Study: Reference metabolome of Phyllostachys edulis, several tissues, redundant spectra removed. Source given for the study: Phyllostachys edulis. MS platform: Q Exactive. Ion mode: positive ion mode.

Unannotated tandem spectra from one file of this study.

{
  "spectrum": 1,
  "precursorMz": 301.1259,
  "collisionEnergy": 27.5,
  "x": [81.070, 139.039, 221.051, 301.126],
  "intensity": [1, 1, 2, 100]
}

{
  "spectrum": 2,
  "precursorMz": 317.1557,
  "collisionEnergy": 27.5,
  "x": [58.066, 59.074, 74.097, 100.076, 156.087, 158.066, 174.098, 176.077, 191.063, 200.077, 201.078, 218.087, 241.103, 243.120, 261.130, 273.166, 274.102, 317.156],
  "intensity": [10, 4, 37, 1, 7, 14, 10, 21, 1, 100, 1, 76, 1, 2, 6, 8, 2, 85]
}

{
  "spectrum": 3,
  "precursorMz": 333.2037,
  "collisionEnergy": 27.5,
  "x": [69.688, 94.891, 333.204],
  "intensity": [5, 1, 100]
}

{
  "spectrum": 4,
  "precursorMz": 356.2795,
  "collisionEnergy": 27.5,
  "x": [55.055, 56.966, 62.061, 67.055, 69.071, 79.055, 81.034, 81.071, 91.055, 93.070, 95.050, 95.086, 97.029, 107.050, 107.086, 119.086, 121.102, 147.118, 161.060, 167.070, 171.080, 189.855, 203.107, 238.079, 247.086, 320.259],
  "intensity": [43, 100, 86, 64, 47, 44, 43, 98, 62, 42, 41, 60, 49, 86, 46, 51, 45, 40, 43, 64, 83, 37, 97, 34, 48, 54]
}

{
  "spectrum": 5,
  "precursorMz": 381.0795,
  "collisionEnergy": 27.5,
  "x": [191.033, 207.828, 344.370, 381.079],
  "intensity": [5, 5, 5, 100]
}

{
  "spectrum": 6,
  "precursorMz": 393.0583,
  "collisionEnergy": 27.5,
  "x": [51.796, 70.322, 70.326, 93.291, 96.870, 107.759, 146.929, 200.521, 338.427, 393.058],
  "intensity": [39, 94, 80, 38, 38, 40, 45, 39, 45, 100]
}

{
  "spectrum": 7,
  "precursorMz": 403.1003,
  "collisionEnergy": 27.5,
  "x": [83.869, 118.020, 359.110, 403.100],
  "intensity": [3, 3, 10, 100]
}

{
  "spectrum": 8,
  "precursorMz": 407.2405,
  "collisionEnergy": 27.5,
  "x": [67.055, 69.071, 79.055, 81.071, 95.086, 107.086, 109.101, 121.101, 351.204, 353.401, 407.241],
  "intensity": [1, 1, 1, 1, 1, 1, 1, 1, 1, 1, 100]
}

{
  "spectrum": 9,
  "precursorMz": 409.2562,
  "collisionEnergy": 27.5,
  "x": [67.055, 69.071, 79.055, 81.070, 91.055, 93.070, 95.086, 105.071, 107.085, 109.102, 117.070, 121.101, 145.101, 248.112, 275.200, 309.167, 349.167, 409.256],
  "intensity": [1, 1, 1, 2, 1, 1, 1, 1, 1, 1, 1, 1, 1, 1, 1, 1, 1, 100]
}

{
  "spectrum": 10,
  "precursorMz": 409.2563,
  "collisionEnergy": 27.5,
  "x": [56.966, 67.055, 81.071, 93.070, 95.086, 107.086, 109.101, 209.951, 213.080, 229.077, 243.146, 247.087, 269.136, 346.313, 349.169, 353.216, 409.256],
  "intensity": [1, 1, 1, 1, 1, 1, 1, 1, 1, 1, 1, 1, 1, 1, 1, 1, 100]
}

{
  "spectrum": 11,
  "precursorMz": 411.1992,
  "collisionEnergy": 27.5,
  "x": [55.019, 55.055, 67.055, 69.034, 72.082, 73.029, 81.071, 85.029, 86.097, 91.055, 97.029, 105.070, 109.029, 127.039, 133.050, 145.050, 168.102, 182.155, 210.150, 233.117, 249.112, 325.037, 381.191, 411.199],
  "intensity": [1, 1, 1, 1, 1, 1, 1, 2, 1, 2, 1, 1, 1, 1, 1, 1, 1, 1, 1, 1, 1, 1, 1, 100]
}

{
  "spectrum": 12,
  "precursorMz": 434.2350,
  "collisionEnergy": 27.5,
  "x": [58.066, 69.034, 74.097, 85.029, 97.029, 118.086, 156.087, 158.066, 174.098, 176.077, 200.077, 201.079, 218.087, 219.089, 241.104, 243.120, 245.051, 261.130, 273.166, 274.101, 275.146, 317.156, 318.158],
  "intensity": [3, 1, 24, 2, 1, 3, 2, 4, 4, 11, 67, 2, 52, 1, 1, 2, 1, 4, 5, 1, 1, 100, 3]
}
